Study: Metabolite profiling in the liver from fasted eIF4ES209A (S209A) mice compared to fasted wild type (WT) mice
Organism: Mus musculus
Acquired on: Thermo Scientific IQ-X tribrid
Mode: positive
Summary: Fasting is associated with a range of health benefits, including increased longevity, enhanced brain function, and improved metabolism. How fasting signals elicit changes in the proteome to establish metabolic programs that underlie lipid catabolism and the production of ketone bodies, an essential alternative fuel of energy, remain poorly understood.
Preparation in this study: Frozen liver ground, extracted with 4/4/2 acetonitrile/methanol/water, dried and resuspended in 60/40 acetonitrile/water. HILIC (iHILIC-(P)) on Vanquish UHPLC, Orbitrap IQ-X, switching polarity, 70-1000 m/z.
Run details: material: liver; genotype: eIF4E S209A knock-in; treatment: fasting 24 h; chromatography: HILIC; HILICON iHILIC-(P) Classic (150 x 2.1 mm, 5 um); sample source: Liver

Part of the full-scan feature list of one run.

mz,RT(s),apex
189.114,467,9.2e4
320.054,467,8.6e4
524.058,467,7.4e4
97.040,467,6.2e4
113.107,467,6.2e4
252.108,467,6.2e4
97.076,467,6.1e4
290.123,467,6.0e4
247.048,467,6.0e4
350.122,467,6.0e4
335.064,467,5.7e4
942.103,467,5.4e4
288.193,467,5.2e4
248.032,467,4.8e4
610.830,467,4.5e4
155.155,467,4.4e4
167.082,467,3.9e4
260.115,467,3.9e4
163.071,467,3.8e4
130.123,467,3.6e4
88.112,469,3.2e5
72.044,469,2.2e5
149.058,469,1.8e5
323.145,469,1.5e5
234.087,469,1.2e5
131.034,469,1.2e5
333.064,469,1.0e5
231.134,469,7.5e4
380.156,469,7.3e4
80.049,469,4.4e4
301.143,469,4.4e4
127.086,469,4.3e4
117.066,470,1.6e5
287.135,470,6.3e4
133.074,470,5.0e4
171.096,470,3.8e4
941.950,470,3.7e4
291.137,470,3.0e4
115.050,470,2.6e4
112.059,470,2.4e4
216.087,472,9.1e4
235.634,472,6.5e4
238.092,472,6.3e4
278.081,472,5.9e4
170.040,472,4.9e4
306.155,472,4.0e4
124.052,472,3.7e4
160.133,474,3.1e5
123.057,474,7.5e4
104.072,474,5.3e4
343.165,474,4.2e4
123.061,474,3.7e4
116.107,475,3.7e5
249.108,475,3.1e5
386.166,475,1.3e5
202.071,475,1.3e5
256.093,475,1.0e5
212.105,475,8.5e4
126.066,475,6.9e4
131.081,475,6.9e4
198.209,475,5.2e4
312.193,475,5.2e4
913.613,475,4.6e4
315.158,475,4.4e4
169.097,475,4.3e4
261.108,475,4.1e4
248.113,475,3.8e4
304.162,475,3.2e4
168.077,475,3.1e4
123.079,475,3.0e4
385.129,475,2.6e4
343.209,475,2.4e4
95.060,477,3.0e5
100.076,477,2.9e5
157.074,477,2.5e5
266.124,477,2.4e5
112.087,477,2.2e5
318.130,477,1.5e5
250.051,477,1.3e5
367.165,477,1.2e5
204.134,477,1.1e5
83.060,477,1.0e5
423.184,477,8.0e4
856.388,477,6.8e4
270.148,477,6.8e4
537.223,477,6.1e4
856.577,477,5.3e4
452.188,477,4.8e4
125.090,477,4.3e4
520.183,477,3.6e4
183.160,477,3.2e4
82.053,477,3.1e4
805.954,477,3.1e4
331.077,477,3.0e4
128.082,477,2.6e4
98.096,477,2.4e4
347.157,478,2.5e5
145.061,478,2.1e5
222.092,478,1.3e5
338.183,478,1.2e5
156.069,478,1.0e5
363.137,478,9.6e4
207.049,478,8.7e4
222.089,478,6.9e4
346.048,478,6.5e4
148.097,478,5.7e4
127.039,478,5.6e4
913.343,478,5.4e4
905.195,478,5.3e4
333.168,478,4.5e4
477.194,478,3.9e4
212.080,478,3.9e4
392.149,478,3.8e4
913.746,478,3.4e4
941.871,478,3.3e4
272.172,480,2.4e5
85.028,480,1.0e5
310.176,480,6.3e4
856.514,480,5.6e4
905.482,480,5.1e4
905.052,480,4.5e4
471.105,480,4.2e4
99.044,480,3.5e4
801.744,480,3.0e4
116.034,481,3.4e5
156.042,481,2.0e5
136.590,481,1.7e5
244.166,481,1.5e5
329.149,481,1.1e5
74.024,481,9.2e4
189.087,481,8.9e4
150.076,481,6.0e4
456.202,481,6.0e4
427.151,481,5.2e4
761.345,481,4.8e4
361.184,481,4.5e4
119.058,481,4.0e4
220.082,483,3.0e5
98.060,483,2.8e5
130.061,483,1.9e5
278.124,483,1.4e5
292.103,483,1.1e5
635.674,483,9.2e4
405.146,483,8.8e4
101.035,483,7.8e4
238.045,483,7.4e4
905.339,483,6.6e4
332.146,483,6.3e4
856.450,483,5.0e4
376.209,483,4.1e4
801.298,483,4.1e4
806.249,483,3.2e4
275.053,484,3.7e5
184.083,484,3.0e5
184.066,484,2.5e5
264.108,484,1.8e5
291.119,484,1.8e5
86.096,484,1.2e5
227.114,484,9.4e4
208.064,484,8.6e4
399.130,484,7.6e4
856.325,484,6.6e4
184.089,484,6.0e4
428.180,484,6.0e4
339.109,484,5.6e4
85.346,484,5.6e4
941.795,484,4.9e4
142.086,484,4.4e4
983.177,484,3.9e4
85.348,484,3.6e4
274.104,484,3.5e4
874.598,484,2.5e4
230.186,486,2.4e5
262.051,486,2.4e5
185.071,486,9.4e4
125.000,486,7.5e4
172.072,486,7.2e4
102.091,486,6.3e4
790.103,486,5.1e4
856.262,486,4.3e4
395.162,487,2.7e5
120.102,487,1.7e5
345.106,487,4.3e4
806.072,487,3.8e4
252.108,489,3.3e5
306.130,489,3.0e5
234.097,489,8.6e4
531.137,489,6.9e4
352.161,489,2.9e4
338.075,489,2.8e4
164.092,491,3.6e5
161.129,491,2.0e5
222.029,491,1.6e5
156.066,491,1.4e5
219.098,491,1.2e5
276.167,491,6.8e4
269.075,491,4.2e4
230.066,491,3.9e4
186.053,491,3.7e4
941.951,491,3.3e4
